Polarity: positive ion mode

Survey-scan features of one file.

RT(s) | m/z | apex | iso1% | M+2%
1049 | 616.597 | 3.1e1 | - | -
1049 | 563.541 | 2.9e1 | - | -
1049 | 760.740 | 2.1e1 | - | -
1049 | 575.411 | 1.6e1 | - | -
1049 | 603.565 | 3.2e1 | - | -
1049 | 103.960 | 2.1e1 | - | -
1050 | 540.552 | 3.3e1 | - | -
1050 | 536.519 | 2.9e1 | - | -
1050 | 482.415 | 1.4e1 | - | -
1050 | 477.411 | 8.1e0 | - | -
1050 | 637.655 | 2.8e1 | - | -
1050 | 665.696 | 2.1e1 | - | -
1050 | 572.528 | 2.0e1 | - | -
1050 | 539.539 | 2.0e1 | - | -
1050 | 689.664 | 1.9e1 | - | -
1050 | 355.285 | 1.6e1 | - | -
1051 | 619.450 | 1.2e1 | - | -
1051 | 530.472 | 1.2e1 | - | -
1051 | 638.663 | 3.8e1 | - | -
1051 | 273.176 | 3.7e1 | - | -
1051 | 629.579 | 2.8e1 | - | -
1051 | 549.513 | 2.7e1 | - | -
1051 | 399.308 | 1.6e1 | - | -
1051 | 763.719 | 8.7e0 | - | -
1052 | 624.652 | 3.6e1 | - | -
1052 | 593.578 | 3.5e1 | - | -
1052 | 661.642 | 3.0e1 | - | -
1052 | 718.685 | 2.7e1 | - | -
1052 | 365.898 | 1.2e1 | - | -
1053 | 565.553 | 3.3e1 | - | -
1053 | 645.616 | 2.8e1 | - | -
1053 | 716.678 | 2.6e1 | - | -
1053 | 532.494 | 1.9e1 | - | -
1053 | 521.482 | 1.6e1 | - | -
1053 | 481.446 | 1.4e1 | - | -
1053 | 633.609 | 3.7e1 | - | -
1053 | 576.546 | 3.5e1 | - | -
1053 | 586.553 | 2.7e1 | - | -
1053 | 517.461 | 1.8e1 | - | -
1053 | 600.562 | 1.8e1 | - | -
1053 | 544.501 | 1.2e1 | - | -
1054 | 605.580 | 3.1e1 | - | -
1054 | 508.487 | 1.9e1 | - | -
1054 | 478.449 | 9.1e0 | - | -
1054 | 546.506 | 2.6e1 | - | -
1054 | 112.090 | 1.4e1 | - | -
1055 | 599.543 | 2.2e1 | - | -
1055 | 520.479 | 1.8e1 | - | -
1055 | 631.584 | 3.4e1 | - | -
1055 | 567.572 | 3.1e1 | - | -
1055 | 781.203 | 3.0e1 | - | -
1055 | 339.354 | 2.5e1 | - | -
1055 | 547.494 | 1.8e1 | - | -
1055 | 516.443 | 1.4e1 | - | -
1055 | 399.330 | 1.2e1 | - | -
1055 | 112.114 | 8.1e0 | - | -
1056 | 574.536 | 2.7e1 | - | -
1056 | 673.642 | 2.3e1 | - | -
1056 | 559.507 | 1.6e1 | - | -
1056 | 550.532 | 3.7e1 | - | -
1056 | 656.607 | 2.7e1 | - | -
1056 | 443.342 | 1.9e1 | - | -
1056 | 629.568 | 1.9e1 | - | -
1056 | 359.244 | 1.5e1 | - | -
1057 | 413.275 | 3.7e1 | - | -
1057 | 643.593 | 2.8e1 | - | -
1057 | 588.555 | 2.3e1 | - | -
1057 | 903.755 | 1.7e1 | - | -
1057 | 197.974 | 1.3e1 | - | -
1057 | 692.696 | 3.8e1 | - | -
1057 | 536.518 | 3.5e1 | - | -
1057 | 581.571 | 3.2e1 | - | -
1057 | 548.534 | 2.8e1 | - | -
1057 | 702.885 | 2.6e1 | - | -
1057 | 589.560 | 2.5e1 | - | -
1057 | 505.444 | 1.5e1 | - | -
1057 | 812.840 | 8.1e0 | - | -
1058 | 469.936 | 3.4e1 | - | -
1058 | 554.561 | 3.3e1 | - | -
1058 | 577.545 | 2.9e1 | - | -
1058 | 601.545 | 2.1e1 | - | -
1058 | 147.988 | 1.8e1 | - | -
1058 | 585.517 | 1.4e1 | - | -
1058 | 722.698 | 3.3e1 | - | -
1058 | 680.619 | 2.2e1 | - | -
1058 | 512.522 | 1.9e1 | - | -
1059 | 326.885 | 2.3e1 | - | -
1059 | 673.902 | 1.7e1 | - | -
1059 | 393.299 | 9.1e0 | - | -
1059 | 565.547 | 3.7e1 | - | -
1059 | 617.576 | 3.7e1 | - | -
1059 | 102.090 | 2.0e1 | - | -
1059 | 506.480 | 1.2e1 | - | -
1060 | 686.660 | 3.7e1 | - | -
1060 | 563.527 | 3.6e1 | - | -
1060 | 698.656 | 2.6e1 | - | -
1060 | 696.662 | 2.4e1 | - | -
1060 | 560.516 | 2.2e1 | - | -
1060 | 809.868 | 1.7e1 | - | -
1060 | 521.481 | 1.5e1 | - | -
1061 | 562.544 | 3.5e1 | - | -
1061 | 626.641 | 2.6e1 | - | -
1061 | 724.689 | 2.2e1 | - | -
1061 | 825.708 | 2.2e1 | - | -
1061 | 586.530 | 2.2e1 | - | -
1061 | 526.534 | 3.0e1 | - | -
1061 | 484.501 | 1.5e1 | - | -
1062 | 602.556 | 3.7e1 | - | -
1062 | 619.582 | 3.9e1 | - | -
1062 | 645.617 | 3.7e1 | - | -
1062 | 696.677 | 3.5e1 | - | -
1062 | 548.518 | 3.2e1 | - | -
1062 | 550.548 | 3.0e1 | - | -
1062 | 573.505 | 2.5e1 | - | -
1062 | 571.499 | 2.2e1 | - | -
1062 | 557.484 | 1.6e1 | - | -
1062 | 851.732 | 1.4e1 | - | -
1063 | 582.596 | 3.8e1 | - | -
1063 | 649.645 | 3.6e1 | - | -
1063 | 718.699 | 3.0e1 | - | -
1063 | 628.580 | 3.0e1 | - | -
1063 | 561.513 | 2.7e1 | - | -
1063 | 731.765 | 1.0e1 | - | -
1063 | 574.547 | 3.6e1 | - | -
1063 | 659.620 | 3.6e1 | - | -
1063 | 698.674 | 2.4e1 | - | -
1063 | 528.552 | 1.1e1 | - | -
1063 | 157.085 | 9.4e0 | - | -
1064 | 588.551 | 3.8e1 | - | -
1064 | 508.488 | 1.7e1 | - | -
1064 | 623.630 | 3.9e1 | - | -
1064 | 530.836 | 1.5e1 | - | -
1064 | 339.362 | 1.2e1 | - | -
1064 | 809.745 | 7.1e0 | - | -
1065 | 635.624 | 3.9e1 | - | -
1065 | 551.532 | 3.3e1 | - | -
1065 | 603.567 | 3.2e1 | - | -
1065 | 597.621 | 2.5e1 | - | -
1065 | 684.645 | 2.3e1 | - | -
1065 | 533.471 | 2.1e1 | - | -
1065 | 507.447 | 1.2e1 | - | -
1065 | 515.434 | 9.1e0 | - | -
1065 | 616.582 | 3.5e1 | - | -
1065 | 589.549 | 2.9e1 | - | -
1065 | 642.588 | 2.6e1 | - | -
1065 | 559.499 | 2.1e1 | - | -
1065 | 250.181 | 1.3e1 | - | -
1066 | 631.592 | 3.9e1 | - | -
1066 | 678.681 | 3.7e1 | - | -
1066 | 672.645 | 3.4e1 | - | -
1066 | 685.631 | 2.1e1 | - | -
1066 | 406.329 | 1.8e1 | - | -
1066 | 229.138 | 1.1e1 | - | -
1066 | 157.085 | 9.4e0 | - | -
1067 | 617.587 | 3.7e1 | - | -
1067 | 661.636 | 3.6e1 | - | -
1067 | 567.568 | 3.3e1 | - | -
1067 | 659.635 | 2.8e1 | - | -
1067 | 498.500 | 1.5e1 | - | -
1067 | 493.443 | 1.2e1 | - | -
1067 | 273.174 | 3.8e1 | - | -
1067 | 549.513 | 2.6e1 | - | -
1068 | 615.561 | 3.4e1 | - | -
1069 | 224.994 | 2.4e1 | - | -
1070 | 244.895 | 3.6e1 | - | -
1070 | 287.891 | 3.4e1 | - | -
1071 | 124.961 | 2.8e1 | - | -
1071 | 108.964 | 2.0e1 | - | -
1071 | 147.971 | 2.9e1 | - | -
1071 | 434.733 | 2.2e1 | - | -
1071 | 465.806 | 2.1e1 | - | -
1073 | 353.841 | 3.5e1 | - | -
1073 | 139.469 | 2.1e1 | - | -
1073 | 393.810 | 1.1e1 | - | -
1073 | 608.635 | 1.0e1 | - | -
1073 | 530.666 | 1.1e1 | - | -
1074 | 133.933 | 3.7e1 | - | -
1074 | 293.864 | 3.7e1 | - | -
1074 | 140.961 | 3.1e1 | - | -
1075 | 420.793 | 3.8e1 | - | -
1075 | 145.937 | 3.7e1 | - | -
1075 | 137.996 | 2.2e1 | - | -
1075 | 109.025 | 1.6e1 | - | -
1075 | 131.971 | 2.2e1 | - | -
1075 | 268.905 | 8.3e0 | - | -
1076 | 151.953 | 1.4e1 | - | -
1076 | 125.473 | 1.1e1 | - | -
1076 | 160.969 | 1.9e1 | - | -
1077 | 223.992 | 2.1e1 | - | -
1078 | 140.967 | 2.5e1 | - | -
1078 | 109.022 | 1.6e1 | - | -
1078 | 110.521 | 3.7e1 | - | -
1079 | 127.970 | 1.5e1 | - | -
1079 | 273.899 | 1.0e1 | - | -
1079 | 497.744 | 8.1e0 | - | -
1079 | 519.714 | 4.1e0 | - | -
1079 | 201.003 | 2.6e1 | - | -
1079 | 117.936 | 2.6e1 | - | -
1079 | 136.465 | 1.4e1 | - | -
1079 | 148.470 | 1.0e1 | - | -
1079 | 208.427 | 8.1e0 | - | -
1080 | 525.726 | 1.5e1 | - | -
1080 | 570.696 | 1.1e1 | - | -
1080 | 130.007 | 9.7e0 | - | -
1080 | 377.814 | 7.1e0 | - | -
1080 | 285.897 | 2.4e1 | - | -
1080 | 213.895 | 2.3e1 | - | -
1080 | 361.807 | 2.2e1 | - | -
1080 | 111.519 | 1.4e1 | - | -
1080 | 257.907 | 1.0e1 | - | -
1080 | 367.799 | 7.1e0 | - | -
1080 | 173.865 | 4.1e0 | - | -
1081 | 299.906 | 3.7e1 | - | -
1081 | 238.370 | 1.7e1 | - | -
1081 | 244.875 | 1.6e1 | - | -
1081 | 449.779 | 1.3e1 | - | -
1081 | 256.900 | 3.1e1 | - | -
1081 | 112.021 | 3.0e1 | - | -
1081 | 291.873 | 1.8e1 | - | -
1081 | 127.459 | 1.6e1 | - | -
1081 | 596.638 | 7.1e0 | - | -
1081 | 100.014 | 7.1e0 | - | -
1082 | 131.975 | 2.4e1 | - | -
1082 | 414.749 | 1.1e1 | - | -
1082 | 163.992 | 1.1e1 | - | -
1082 | 172.954 | 8.1e0 | - | -
1082 | 538.733 | 6.3e0 | - | -
1082 | 496.746 | 6.1e0 | - | -
1083 | 156.970 | 3.2e1 | - | -
1083 | 299.915 | 2.2e1 | - | -
1083 | 134.481 | 6.1e0 | - | -
1084 | 145.937 | 3.4e1 | - | -
1084 | 509.724 | 2.8e1 | - | -
1084 | 126.972 | 1.9e1 | - | -
1084 | 187.968 | 1.1e1 | - | -
1084 | 219.941 | 6.0e0 | - | -
1084 | 260.879 | 2.1e1 | - | -
1085 | 525.742 | 1.8e1 | - | -
1085 | 515.715 | 5.4e0 | - | -
1086 | 112.958 | 3.5e1 | - | -
1086 | 169.983 | 3.0e1 | - | -
1086 | 230.887 | 1.3e1 | - | -
1086 | 105.961 | 5.1e0 | - | -
1086 | 117.938 | 2.3e1 | - | -
1086 | 144.986 | 1.4e1 | - | -
1086 | 153.007 | 1.2e1 | - | -
1086 | 100.012 | 9.9e0 | - | -
1086 | 148.978 | 6.1e0 | - | -
1087 | 318.800 | 3.1e1 | - | -
1087 | 247.868 | 2.3e1 | - | -
1087 | 127.454 | 8.1e0 | - | -
1087 | 113.015 | 6.1e0 | - | -
1088 | 509.731 | 3.1e1 | - | -
1088 | 112.961 | 3.1e1 | - | -
1088 | 480.723 | 2.6e1 | - | -
1088 | 140.957 | 2.0e1 | - | -
1088 | 112.018 | 1.8e1 | - | -
1088 | 131.975 | 1.5e1 | - | -
1088 | 262.865 | 1.6e1 | - | -
1088 | 173.870 | 3.0e0 | - | -
1089 | 149.959 | 3.0e1 | - | -
1089 | 184.989 | 2.2e1 | - | -
1089 | 151.953 | 7.6e0 | - | -
1089 | 127.459 | 7.1e0 | - | -
1089 | 464.731 | 1.1e1 | - | -
1089 | 141.002 | 1.0e1 | - | -
1090 | 115.969 | 3.6e1 | - | -
1090 | 108.967 | 1.0e1 | - | -
1090 | 364.791 | 1.5e1 | - | -
1090 | 102.014 | 7.1e0 | - | -
1090 | 521.742 | 6.1e0 | - | -
1090 | 100.006 | 5.6e0 | - | -
1090 | 122.969 | 4.1e0 | - | -
1090 | 143.061 | 3.0e0 | - | -
1091 | 131.971 | 1.2e1 | - | -
1091 | 138.982 | 1.2e1 | - | -
1091 | 554.718 | 5.1e0 | - | -
1092 | 153.960 | 8.1e0 | - | -
1092 | 599.659 | 3.0e0 | - | -
1092 | 303.885 | 2.5e1 | - | -
1092 | 147.969 | 1.5e1 | - | -
1092 | 180.990 | 8.1e0 | - | -
1093 | 140.961 | 2.2e1 | - | -
1093 | 338.858 | 1.2e1 | - | -
1093 | 264.869 | 9.1e0 | - | -
1093 | 409.786 | 6.2e0 | - | -
1093 | 127.968 | 4.1e0 | - | -
1093 | 568.145 | 2.0e0 | - | -
1093 | 100.509 | 1.6e1 | - | -
1093 | 124.959 | 7.1e0 | - | -
1093 | 361.805 | 6.1e0 | - | -
1093 | 247.946 | 6.1e0 | - | -
1094 | 156.969 | 2.1e1 | - | -
1094 | 236.958 | 9.0e0 | - | -
1094 | 151.951 | 6.1e0 | - | -
1094 | 111.518 | 3.0e0 | - | -
1094 | 112.963 | 2.3e1 | - | -
1094 | 102.014 | 9.3e0 | - | -
1094 | 101.964 | 6.1e0 | - | -
1094 | 146.978 | 5.1e0 | - | -
1095 | 318.790 | 1.3e1 | - | -
1095 | 116.954 | 4.1e0 | - | -
1095 | 512.820 | 5.1e0 | - | -
1095 | 165.461 | 4.7e0 | - | -
1095 | 119.052 | 2.0e0 | - | -
1096 | 304.900 | 1.9e1 | - | -
1096 | 144.998 | 8.1e0 | - | -
1096 | 111.518 | 3.0e0 | - | -
1096 | 270.893 | 1.0e1 | - | -
1096 | 169.981 | 1.0e1 | - | -
1097 | 111.021 | 2.4e1 | - | -
1097 | 149.956 | 1.1e1 | - | -
1097 | 105.964 | 7.1e0 | - | -
1097 | 260.896 | 1.1e1 | - | -
1098 | 180.993 | 7.1e0 | - | -
1099 | 125.966 | 1.2e1 | - | -
1099 | 248.875 | 1.0e1 | - | -
1099 | 116.977 | 4.1e0 | - | -
1100 | 102.011 | 5.1e0 | - | -
1100 | 392.304 | 2.0e0 | - | -
1100 | 408.792 | 2.7e1 | - | -
1100 | 303.885 | 1.8e1 | - | -
1100 | 169.976 | 8.1e0 | - | -
1100 | 157.972 | 3.6e0 | - | -
1101 | 242.895 | 7.1e0 | - | -
1102 | 107.954 | 7.1e0 | - | -
1102 | 440.773 | 2.0e0 | - | -
1103 | 281.063 | 4.1e0 | - | -
1103 | 103.960 | 4.1e0 | - | -
1104 | 112.956 | 1.7e1 | - | -
1104 | 102.016 | 6.5e0 | - | -
1104 | 100.936 | 5.1e0 | - | -
1104 | 125.959 | 4.1e0 | - | -
1104 | 391.280 | 4.1e0 | - | -
1104 | 285.908 | 4.1e0 | - | -
1104 | 428.822 | 2.0e0 | - | -
1105 | 118.945 | 2.1e1 | - | -
1105 | 262.857 | 1.3e1 | - | -
1105 | 453.798 | 1.2e1 | - | -
1105 | 256.894 | 8.3e0 | - | -
1105 | 142.685 | 2.0e0 | - | -
1106 | 182.988 | 3.4e1 | - | -
1106 | 275.889 | 9.1e0 | - | -
1106 | 141.005 | 8.1e0 | - | -
1106 | 124.959 | 4.4e0 | - | -
1106 | 146.940 | 1.6e1 | - | -
1106 | 193.931 | 1.2e1 | - | -
1106 | 138.976 | 5.1e0 | - | -
1106 | 248.880 | 3.0e0 | - | -
1107 | 107.953 | 8.1e0 | - | -
1107 | 149.950 | 9.4e0 | - | -
1107 | 481.738 | 4.1e0 | - | -
1108 | 143.967 | 3.1e1 | - | -
1108 | 111.978 | 2.3e1 | - | -
1108 | 248.880 | 3.0e0 | - | -
1108 | 112.961 | 1.6e1 | - | -
1108 | 126.964 | 9.1e0 | - | -
1108 | 142.612 | 5.1e0 | - | -
1109 | 100.508 | 6.1e0 | - | -
1109 | 106.996 | 2.0e0 | - | -
1109 | 159.973 | 3.8e1 | - | -
1109 | 131.973 | 1.2e1 | - | -
1109 | 406.787 | 4.1e0 | - | -
1110 | 151.952 | 3.0e0 | - | -
1110 | 140.960 | 7.5e0 | - | -
1110 | 306.905 | 4.1e0 | - | -
1111 | 408.796 | 2.4e1 | - | -
1111 | 145.934 | 3.4e1 | - | -
1111 | 453.782 | 1.3e1 | - | -
1111 | 363.802 | 1.2e1 | - | -
1111 | 110.973 | 5.1e0 | - | -
1111 | 293.849 | 4.1e0 | - | -
1111 | 119.958 | 3.1e0 | - | -
1112 | 141.005 | 8.1e0 | - | -
1112 | 246.866 | 3.2e1 | - | -
1112 | 155.015 | 7.4e0 | - | -
1113 | 135.950 | 1.4e1 | - | -
1113 | 453.792 | 9.3e0 | - | -
1113 | 124.958 | 6.1e0 | - | -
1113 | 185.918 | 2.0e0 | - | -
1114 | 118.944 | 3.4e1 | - | -
1114 | 111.968 | 1.2e1 | - | -
1114 | 129.961 | 5.1e0 | - | -
1114 | 100.505 | 4.1e0 | - | -
1114 | 470.783 | 4.1e0 | - | -
1114 | 294.845 | 3.0e0 | - | -
1114 | 117.940 | 2.5e1 | - | -
1115 | 179.995 | 2.0e0 | - | -
1115 | 107.954 | 1.4e1 | - | -
1116 | 135.947 | 1.9e1 | - | -
1116 | 187.964 | 5.1e0 | - | -
1118 | 408.789 | 1.2e1 | - | -
1118 | 303.875 | 5.1e0 | - | -
1118 | 470.808 | 4.1e0 | - | -
1118 | 142.967 | 3.2e1 | - | -
1120 | 193.928 | 1.1e1 | - | -
1120 | 176.977 | 4.1e0 | - | -
1120 | 332.901 | 2.0e0 | - | -
1120 | 117.941 | 2.8e1 | - | -
1120 | 163.946 | 1.7e1 | - | -
